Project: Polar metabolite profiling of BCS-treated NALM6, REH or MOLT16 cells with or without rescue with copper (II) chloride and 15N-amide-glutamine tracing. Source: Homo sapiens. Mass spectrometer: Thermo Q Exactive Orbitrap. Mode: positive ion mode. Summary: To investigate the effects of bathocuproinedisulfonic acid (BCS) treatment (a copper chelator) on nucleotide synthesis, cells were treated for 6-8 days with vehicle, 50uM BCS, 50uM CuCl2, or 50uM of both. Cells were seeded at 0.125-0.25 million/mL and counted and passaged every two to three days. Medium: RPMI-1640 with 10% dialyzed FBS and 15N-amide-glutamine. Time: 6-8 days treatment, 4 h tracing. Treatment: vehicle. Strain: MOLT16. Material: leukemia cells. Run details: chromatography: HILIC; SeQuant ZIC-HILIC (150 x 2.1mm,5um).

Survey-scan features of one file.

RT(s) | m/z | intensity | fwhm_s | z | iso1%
108 | 369.350 | 2.8e5 | 31 | - | -
108 | 158.093 | 2.5e5 | 10 | - | -
108 | 207.124 | 2.4e5 | 12 | - | -
108 | 87.398 | 2.4e5 | 29 | - | -
108 | 236.114 | 2.3e5 | 19 | - | -
108 | 185.104 | 2.0e5 | 10 | - | -
108 | 82.951 | 1.9e5 | 20 | - | -
108 | 81.729 | 1.4e5 | 12 | - | -
110 | 744.551 | 1.0e6 | 38 | 1 | 47
110 | 692.554 | 8.8e5 | 26 | 1 | 50
110 | 312.100 | 8.5e5 | 19 | - | -
110 | 86.951 | 8.3e5 | 25 | - | -
110 | 716.555 | 7.9e5 | 28 | 1 | 53
110 | 740.520 | 5.2e5 | 39 | 1 | 54
110 | 284.069 | 5.2e5 | 19 | - | -
110 | 79.841 | 4.3e5 | 25 | - | -
110 | 85.510 | 3.7e5 | 26 | - | -
110 | 862.622 | 3.5e5 | 23 | - | -
110 | 813.678 | 3.4e5 | 39 | - | -
110 | 700.567 | 2.9e5 | 25 | - | -
110 | 337.328 | 2.9e5 | 26 | - | -
110 | 816.571 | 2.9e5 | 25 | - | -
110 | 82.955 | 2.7e5 | 32 | - | -
110 | 742.534 | 2.6e5 | 23 | - | -
110 | 86.950 | 2.6e5 | 28 | - | -
110 | 764.517 | 2.6e5 | 28 | - | -
110 | 167.034 | 2.4e5 | 17 | - | -
110 | 449.148 | 2.3e5 | 19 | - | -
110 | 80.502 | 2.2e5 | 36 | - | -
110 | 729.587 | 2.2e5 | 19 | - | -
110 | 665.462 | 2.1e5 | 10 | - | -
110 | 410.373 | 2.0e5 | 12 | - | -
110 | 664.526 | 1.9e5 | 20 | - | -
110 | 81.504 | 1.9e5 | 13 | - | -
110 | 88.065 | 1.9e5 | 13 | - | -
110 | 79.952 | 1.9e5 | 20 | - | -
110 | 692.518 | 1.8e5 | 16 | - | -
110 | 85.174 | 1.8e5 | 17 | - | -
110 | 759.602 | 1.5e5 | 9 | - | -
111 | 352.319 | 1.0e6 | 28 | 1 | 26
111 | 770.557 | 1.0e6 | 50 | - | -
111 | 312.325 | 8.5e5 | 17 | 1 | 20
111 | 705.580 | 6.9e5 | 38 | - | -
111 | 793.552 | 6.7e5 | 26 | - | -
111 | 831.569 | 5.4e5 | 23 | - | -
111 | 354.335 | 5.3e5 | 19 | - | -
111 | 81.506 | 5.2e5 | 28 | - | -
111 | 754.529 | 5.0e5 | 28 | 1 | 52
111 | 800.610 | 4.5e5 | 31 | 1 | 43
111 | 860.608 | 4.5e5 | 22 | 1 | 50
111 | 704.517 | 4.0e5 | 23 | - | -
111 | 733.588 | 3.7e5 | 25 | - | -
111 | 752.513 | 3.6e5 | 12 | - | -
111 | 81.393 | 3.5e5 | 28 | - | -
111 | 78.174 | 3.0e5 | 45 | - | -
111 | 184.070 | 2.8e5 | 31 | - | -
111 | 84.732 | 2.7e5 | 28 | - | -
111 | 313.320 | 2.7e5 | 26 | - | -
111 | 749.579 | 2.6e5 | 39 | - | -
111 | 620.433 | 2.5e5 | 15 | - | -
111 | 84.396 | 2.5e5 | 29 | - | -
111 | 412.388 | 2.4e5 | 28 | - | -
111 | 576.409 | 2.3e5 | 23 | - | -
111 | 731.603 | 2.3e5 | 31 | - | -
111 | 370.330 | 2.3e5 | 22 | - | -
111 | 675.670 | 2.2e5 | 13 | - | -
111 | 678.501 | 2.1e5 | 9 | - | -
111 | 368.314 | 1.9e5 | 19 | - | -
111 | 648.626 | 1.9e5 | 45 | - | -
111 | 342.190 | 1.8e5 | 10 | - | -
111 | 691.541 | 1.5e5 | 6 | - | -
111 | 121.029 | 1.4e5 | 15 | - | -
113 | 184.074 | 8.9e5 | 35 | - | -
113 | 105.033 | 5.2e5 | 9 | - | -
113 | 675.537 | 3.9e5 | 26 | - | -
113 | 466.174 | 3.6e5 | 20 | - | -
113 | 870.989 | 2.5e5 | 20 | - | -
113 | 291.252 | 2.1e5 | 13 | - | -
114 | 406.999 | 3.6e5 | 19 | - | -
114 | 764.552 | 3.3e5 | 29 | - | -
114 | 556.302 | 2.8e5 | 16 | - | -
114 | 462.966 | 2.0e5 | 13 | - | -
114 | 334.309 | 2.0e5 | 16 | - | -
114 | 356.242 | 1.7e5 | 9 | - | -
114 | 650.437 | 1.6e5 | 13 | - | -
114 | 269.210 | 1.6e5 | 17 | - | -
116 | 377.261 | 8.6e5 | 20 | - | -
116 | 295.189 | 5.2e5 | 17 | - | -
116 | 327.007 | 4.8e5 | 32 | - | -
116 | 401.340 | 4.5e5 | 23 | - | -
116 | 689.554 | 4.2e5 | 31 | - | -
116 | 221.117 | 3.8e5 | 20 | - | -
116 | 421.316 | 3.4e5 | 16 | - | -
116 | 749.614 | 3.3e5 | 38 | - | -
116 | 209.117 | 2.7e5 | 20 | - | -
116 | 764.594 | 2.6e5 | 23 | - | -
116 | 237.112 | 2.5e5 | 20 | - | -
116 | 488.358 | 2.4e5 | 13 | - | -
116 | 532.386 | 2.3e5 | 13 | - | -
116 | 808.614 | 2.3e5 | 19 | - | -
116 | 554.286 | 2.0e5 | 17 | - | -
116 | 124.090 | 2.0e5 | 9 | - | -
116 | 572.333 | 1.8e5 | 10 | - | -
116 | 708.484 | 1.7e5 | 16 | - | -
117 | 373.174 | 4.4e5 | 17 | - | -
117 | 352.159 | 3.9e5 | 16 | - | -
117 | 243.182 | 3.5e5 | 13 | - | -
117 | 313.142 | 3.2e5 | 36 | - | -
117 | 255.122 | 2.8e5 | 10 | - | -
117 | 193.123 | 2.6e5 | 29 | - | -
117 | 367.334 | 2.5e5 | 50 | - | -
117 | 369.236 | 2.3e5 | 9 | - | -
117 | 125.000 | 2.3e5 | 23 | - | -
117 | 265.179 | 2.3e5 | 25 | - | -
117 | 306.124 | 2.3e5 | 12 | - | -
117 | 205.086 | 1.8e5 | 29 | - | -
117 | 502.293 | 1.7e5 | 20 | - | -
117 | 331.001 | 1.7e5 | 15 | - | -
119 | 530.289 | 8.2e5 | 17 | 1 | 31
119 | 105.033 | 8.1e5 | 17 | - | -
119 | 329.004 | 5.4e5 | 20 | - | -
119 | 401.205 | 3.3e5 | 25 | - | -
119 | 387.192 | 3.1e5 | 20 | - | -
119 | 207.174 | 2.7e5 | 20 | - | -
119 | 425.010 | 2.5e5 | 13 | - | -
119 | 309.226 | 2.4e5 | 42 | - | -
119 | 77.038 | 2.3e5 | 31 | - | -
119 | 276.195 | 2.2e5 | 68 | - | -
119 | 293.174 | 2.2e5 | 12 | - | -
119 | 453.368 | 2.2e5 | 26 | - | -
119 | 705.521 | 2.1e5 | 20 | - | -
119 | 305.267 | 1.8e5 | 17 | - | -
119 | 267.195 | 1.8e5 | 17 | - | -
119 | 253.216 | 1.6e5 | 15 | - | -
119 | 294.205 | 1.5e5 | 10 | - | -
119 | 299.257 | 1.2e5 | 13 | - | -
120 | 501.115 | 3.2e5 | 17 | - | -
120 | 269.138 | 2.0e5 | 13 | - | -
120 | 388.211 | 2.0e5 | 23 | - | -
120 | 549.979 | 2.0e5 | 13 | - | -
121 | 378.986 | 3.6e5 | 19 | - | -
121 | 205.159 | 3.3e5 | 25 | - | -
121 | 471.071 | 3.0e5 | 19 | - | -
121 | 288.252 | 2.9e5 | 25 | - | -
121 | 281.139 | 2.2e5 | 69 | - | -
121 | 209.060 | 2.1e5 | 28 | - | -
121 | 502.041 | 2.1e5 | 19 | - | -
121 | 433.330 | 1.9e5 | 23 | - | -
121 | 568.338 | 1.8e5 | 19 | - | -
121 | 570.354 | 1.7e5 | 10 | - | -
123 | 264.078 | 1.0e6 | 17 | - | -
123 | 522.356 | 9.6e5 | 22 | 1 | 30
123 | 544.341 | 4.7e5 | 22 | 1 | 42
123 | 214.180 | 4.5e5 | 41 | - | -
123 | 546.357 | 2.2e5 | 25 | - | -
123 | 124.091 | 2.1e5 | 17 | - | -
123 | 237.185 | 1.7e5 | 16 | - | -
123 | 256.227 | 1.7e5 | 10 | - | -
123 | 195.138 | 1.6e5 | 29 | - | -
123 | 91.054 | 1.5e5 | 25 | - | -
123 | 258.205 | 1.4e5 | 16 | - | -
124 | 266.075 | 3.8e5 | 15 | - | -
124 | 167.107 | 2.7e5 | 39 | - | -
124 | 217.107 | 2.5e5 | 20 | - | -
124 | 254.211 | 2.0e5 | 12 | - | -
124 | 272.221 | 1.7e5 | 23 | - | -
124 | 510.355 | 1.6e5 | 9 | - | -
126 | 251.185 | 6.0e5 | 25 | - | -
126 | 358.366 | 3.9e5 | 42 | - | -
126 | 192.139 | 2.7e5 | 32 | - | -
126 | 473.083 | 2.5e5 | 15 | - | -
126 | 357.087 | 2.3e5 | 34 | - | -
126 | 250.062 | 2.2e5 | 10 | - | -
126 | 295.210 | 1.8e5 | 6 | - | -
126 | 487.099 | 1.7e5 | 7 | - | -
127 | 163.133 | 3.6e5 | 26 | - | -
127 | 193.159 | 2.8e5 | 35 | - | -
127 | 318.053 | 2.7e5 | 16 | - | -
127 | 356.013 | 2.0e5 | 13 | - | -
127 | 520.335 | 1.8e5 | 13 | - | -
127 | 265.081 | 1.7e5 | 13 | - | -
127 | 393.158 | 1.7e5 | 12 | - | -
129 | 209.154 | 3.7e5 | 44 | - | -
129 | 211.097 | 3.1e5 | 22 | - | -
129 | 482.360 | 1.9e5 | 18 | - | -
129 | 200.165 | 1.7e5 | 9 | - | -
130 | 380.035 | 6.8e5 | 16 | - | -
130 | 198.186 | 5.4e5 | 22 | - | -
130 | 432.279 | 2.7e5 | 19 | - | -
130 | 208.170 | 2.5e5 | 28 | - | -
130 | 175.148 | 2.0e5 | 31 | - | -
130 | 242.175 | 1.8e5 | 69 | - | -
130 | 163.148 | 1.8e5 | 48 | - | -
132 | 410.325 | 3.5e5 | 15 | - | -
132 | 309.125 | 3.3e5 | 19 | - | -
132 | 302.242 | 3.0e5 | 15 | - | -
132 | 180.175 | 2.5e5 | 19 | - | -
132 | 357.277 | 2.4e5 | 19 | - | -
132 | 181.159 | 2.1e5 | 20 | - | -
132 | 476.306 | 1.7e5 | 13 | - | -
132 | 191.143 | 1.3e5 | 18 | - | -
132 | 172.072 | 1.3e5 | 16 | - | -
132 | 776.603 | 1.2e5 | 9 | - | -
133 | 258.169 | 1.3e5 | 10 | - | -
135 | 388.253 | 3.1e5 | 16 | - | -
135 | 237.169 | 2.4e5 | 19 | - | -
135 | 111.055 | 2.0e5 | 13 | - | -
135 | 117.066 | 1.7e5 | 15 | - | -
135 | 194.104 | 1.7e5 | 9 | - | -
135 | 197.104 | 1.7e5 | 12 | - | -
135 | 180.102 | 1.5e5 | 18 | - | -
135 | 288.289 | 1.4e5 | 15 | - | -
135 | 86.060 | 1.4e5 | 9 | - | -
136 | 216.196 | 3.7e5 | 23 | - | -
136 | 193.144 | 3.3e5 | 16 | - | -
136 | 343.294 | 3.2e5 | 19 | - | -
136 | 87.399 | 3.2e5 | 9 | - | -
136 | 211.169 | 2.6e5 | 32 | - | -
136 | 236.047 | 2.0e5 | 13 | - | -
136 | 840.634 | 1.2e5 | 13 | - | -
136 | 730.570 | 1.2e5 | 12 | - | -
137 | 178.123 | 6.3e5 | 117 | - | -
137 | 344.226 | 4.4e5 | 15 | - | -
137 | 123.081 | 1.8e5 | 7 | - | -
137 | 135.102 | 1.7e5 | 16 | - | -
139 | 212.165 | 9.8e5 | 13 | - | -
139 | 230.175 | 3.7e5 | 15 | - | -
139 | 274.273 | 2.2e5 | 16 | - | -
139 | 157.136 | 1.9e5 | 10 | - | -
139 | 516.009 | 1.8e5 | 9 | - | -
139 | 312.114 | 1.2e5 | 16 | - | -
140 | 300.200 | 5.4e5 | 13 | - | -
140 | 471.071 | 1.9e5 | 18 | - | -
140 | 178.159 | 1.7e5 | 16 | - | -
140 | 815.558 | 1.6e5 | 9 | - | -
142 | 222.032 | 6.6e5 | 12 | - | -
142 | 283.174 | 4.0e5 | 13 | - | -
142 | 427.094 | 2.6e5 | 12 | - | -
142 | 219.057 | 1.7e5 | 137 | - | -
142 | 156.081 | 1.5e5 | 6 | - | -
142 | 502.244 | 1.4e5 | 10 | - | -
142 | 137.096 | 1.4e5 | 12 | - | -
143 | 220.072 | 2.9e5 | 12 | - | -
143 | 124.063 | 2.2e5 | 9 | - | -
143 | 224.029 | 2.1e5 | 10 | - | -
143 | 310.110 | 1.7e5 | 32 | - | -
145 | 445.051 | 7.9e5 | 10 | - | -
145 | 198.149 | 5.3e5 | 7 | - | -
145 | 196.097 | 2.7e5 | 13 | - | -
145 | 460.082 | 2.4e5 | 9 | - | -
145 | 196.120 | 1.5e5 | 24 | - | -
146 | 336.064 | 1.0e6 | 7 | - | -
146 | 256.175 | 4.9e5 | 9 | - | -
146 | 365.007 | 3.4e5 | 6 | - | -
146 | 400.242 | 3.3e5 | 18 | - | -
146 | 284.069 | 2.9e5 | 6 | - | -
146 | 432.085 | 2.0e5 | 9 | - | -
146 | 216.124 | 1.9e5 | 13 | - | -
146 | 764.594 | 1.9e5 | 28 | - | -
146 | 128.107 | 1.7e5 | 93 | - | -
146 | 142.123 | 1.5e5 | 16 | - | -
146 | 393.158 | 1.4e5 | 18 | - | -
148 | 120.068 | 6.9e5 | 16 | - | -
148 | 462.966 | 5.1e5 | 9 | - | -
148 | 147.055 | 4.5e5 | 4 | - | -
148 | 151.087 | 4.3e5 | 18 | - | -
148 | 87.399 | 4.1e5 | 16 | - | -
148 | 150.079 | 3.7e5 | 6 | - | -
148 | 280.092 | 3.3e5 | 4 | - | -
148 | 135.055 | 3.2e5 | 13 | - | -
148 | 870.991 | 3.0e5 | 6 | - | -
148 | 295.091 | 2.9e5 | 6 | - | -
148 | 283.029 | 2.5e5 | 49 | - | -
148 | 283.072 | 2.4e5 | 10 | - | -
148 | 439.027 | 2.3e5 | 12 | - | -
148 | 461.010 | 2.1e5 | 24 | - | -
148 | 124.092 | 2.0e5 | 38 | - | -
148 | 119.060 | 1.7e5 | 16 | - | -
148 | 154.990 | 1.6e5 | 90 | - | -
148 | 87.735 | 1.5e5 | 18 | - | -
148 | 297.133 | 1.5e5 | 19 | - | -
149 | 197.104 | 2.1e5 | 10 | - | -
149 | 776.602 | 1.9e5 | 16 | - | -
149 | 205.108 | 1.5e5 | 24 | - | -
149 | 164.144 | 1.3e5 | 21 | - | -
151 | 249.086 | 2.6e5 | 22 | - | -
151 | 220.119 | 1.7e5 | 10 | - | -
151 | 124.051 | 1.7e5 | 24 | - | -
152 | 136.063 | 7.0e5 | 16 | - | -
152 | 190.098 | 5.9e5 | 27 | - | -
152 | 175.098 | 3.5e5 | 15 | - | -
152 | 193.109 | 3.0e5 | 24 | - | -
152 | 141.077 | 2.0e5 | 25 | - | -
152 | 204.124 | 1.9e5 | 16 | - | -
152 | 209.103 | 1.9e5 | 24 | - | -
152 | 158.093 | 1.8e5 | 16 | - | -
152 | 232.119 | 1.8e5 | 9 | - | -
152 | 135.067 | 1.5e5 | 10 | - | -
154 | 208.016 | 2.5e5 | 15 | - | -
154 | 193.078 | 1.5e5 | 12 | - | -
154 | 862.622 | 1.3e5 | 12 | - | -
155 | 221.092 | 2.0e5 | 34 | - | -
155 | 102.091 | 1.1e5 | 16 | - | -
157 | 169.097 | 7.8e5 | 33 | - | -
157 | 355.112 | 3.6e5 | 78 | - | -
157 | 167.074 | 2.7e5 | 33 | - | -
157 | 138.092 | 2.1e5 | 52 | - | -
157 | 99.075 | 1.7e5 | 37 | - | -
157 | 100.076 | 1.5e5 | 49 | - | -
157 | 648.626 | 1.1e5 | 9 | - | -
158 | 173.201 | 1.8e5 | 113 | - | -
159 | 294.053 | 9.9e5 | 22 | 1 | 12
159 | 167.076 | 2.1e5 | 25 | - | -
159 | 180.175 | 1.4e5 | 25 | - | -
159 | 755.532 | 1.1e5 | 7 | - | -
161 | 431.035 | 5.4e5 | 33 | - | -
161 | 168.123 | 2.9e5 | 13 | - | -
161 | 194.081 | 1.5e5 | 19 | - | -
161 | 133.086 | 9.3e4 | 6 | - | -
161 | 140.118 | 9.0e4 | 7 | - | -
162 | 373.062 | 1.5e5 | 22 | - | -
162 | 302.243 | 1.2e5 | 21 | - | -
164 | 89.060 | 1.2e5 | 16 | - | -
164 | 721.503 | 9.9e4 | 28 | - | -
165 | 188.056 | 6.8e5 | 30 | - | -
165 | 279.096 | 5.3e5 | 31 | 1 | 31
165 | 251.102 | 4.8e5 | 28 | - | -
165 | 124.063 | 3.2e5 | 38 | - | -
165 | 283.091 | 3.2e5 | 46 | - | -
165 | 298.095 | 2.3e5 | 30 | - | -
165 | 134.071 | 2.2e5 | 37 | - | -
165 | 183.088 | 1.8e5 | 22 | - | -
165 | 172.142 | 1.0e5 | 21 | - | -
165 | 127.050 | 1.0e5 | 12 | - | -
167 | 197.092 | 4.2e5 | 56 | - | -
167 | 82.053 | 1.2e5 | 16 | - | -
167 | 312.114 | 1.2e5 | 30 | - | -
167 | 247.088 | 1.1e5 | 12 | - | -
167 | 328.109 | 9.2e4 | 7 | - | -
168 | 299.086 | 2.7e5 | 25 | - | -
168 | 205.086 | 1.2e5 | 16 | - | -
170 | 524.097 | 2.2e5 | 36 | - | -
171 | 265.070 | 1.4e5 | 10 | - | -
171 | 208.155 | 1.3e5 | 12 | - | -
171 | 297.133 | 9.7e4 | 13 | - | -
173 | 134.081 | 2.9e5 | 21 | - | -
173 | 124.082 | 2.2e5 | 62 | - | -
173 | 119.060 | 1.2e5 | 18 | - | -
174 | 124.083 | 1.4e5 | 15 | - | -
174 | 136.039 | 1.2e5 | 21 | - | -
174 | 497.343 | 1.1e5 | 12 | - | -
176 | 183.077 | 9.9e5 | 9 | - | -
176 | 201.087 | 4.1e5 | 12 | - | -
176 | 337.102 | 3.8e5 | 50 | - | -
176 | 250.118 | 2.3e5 | 44 | - | -
176 | 355.062 | 2.3e5 | 13 | - | -
176 | 278.112 | 2.2e5 | 35 | - | -
176 | 278.074 | 1.7e5 | 24 | - | -
176 | 123.100 | 1.5e5 | 81 | - | -
176 | 118.050 | 1.5e5 | 7 | - | -
176 | 731.603 | 9.7e4 | 18 | - | -
176 | 261.086 | 9.4e4 | 13 | - | -
176 | 315.173 | 8.9e4 | 7 | - | -
177 | 332.330 | 2.9e5 | 59 | - | -
177 | 269.076 | 1.8e5 | 102 | - | -
179 | 200.056 | 2.9e5 | 21 | - | -
180 | 341.042 | 3.7e5 | 19 | - | -
180 | 554.105 | 2.8e5 | 30 | - | -
180 | 475.073 | 1.4e5 | 25 | - | -
182 | 304.299 | 8.4e5 | 43 | - | -
182 | 396.084 | 2.3e5 | 28 | - | -
182 | 289.054 | 1.8e5 | 28 | - | -
182 | 761.986 | 1.4e5 | 12 | - | -
182 | 229.070 | 1.4e5 | 43 | - | -
182 | 324.063 | 1.1e5 | 27 | - | -
182 | 228.232 | 1.1e5 | 13 | - | -
182 | 354.335 | 8.5e4 | 16 | - | -
183 | 271.092 | 4.2e5 | 31 | - | -
183 | 170.118 | 2.5e5 | 41 | - | -
183 | 253.081 | 1.9e5 | 64 | - | -
183 | 339.081 | 1.6e5 | 44 | - | -
183 | 225.087 | 1.5e5 | 44 | - | -
183 | 290.240 | 1.2e5 | 120 | - | -
183 | 291.090 | 1.2e5 | 6 | - | -
183 | 142.123 | 1.2e5 | 22 | - | -
185 | 234.077 | 1.3e5 | 49 | - | -
186 | 193.109 | 7.1e5 | 6 | - | -
186 | 126.066 | 6.2e5 | 7 | - | -
186 | 123.067 | 5.9e5 | 6 | - | -
186 | 194.104 | 5.8e5 | 9 | - | -
186 | 175.098 | 5.7e5 | 6 | - | -
186 | 208.119 | 4.9e5 | 6 | - | -
186 | 165.077 | 4.6e5 | 7 | - | -
186 | 191.093 | 3.8e5 | 7 | - | -
186 | 176.093 | 3.7e5 | 7 | - | -
186 | 202.109 | 3.7e5 | 15 | - | -
186 | 218.103 | 3.4e5 | 9 | - | -
186 | 164.082 | 3.3e5 | 18 | - | -
186 | 232.119 | 3.3e5 | 10 | - | -
186 | 205.108 | 3.1e5 | 9 | - | -
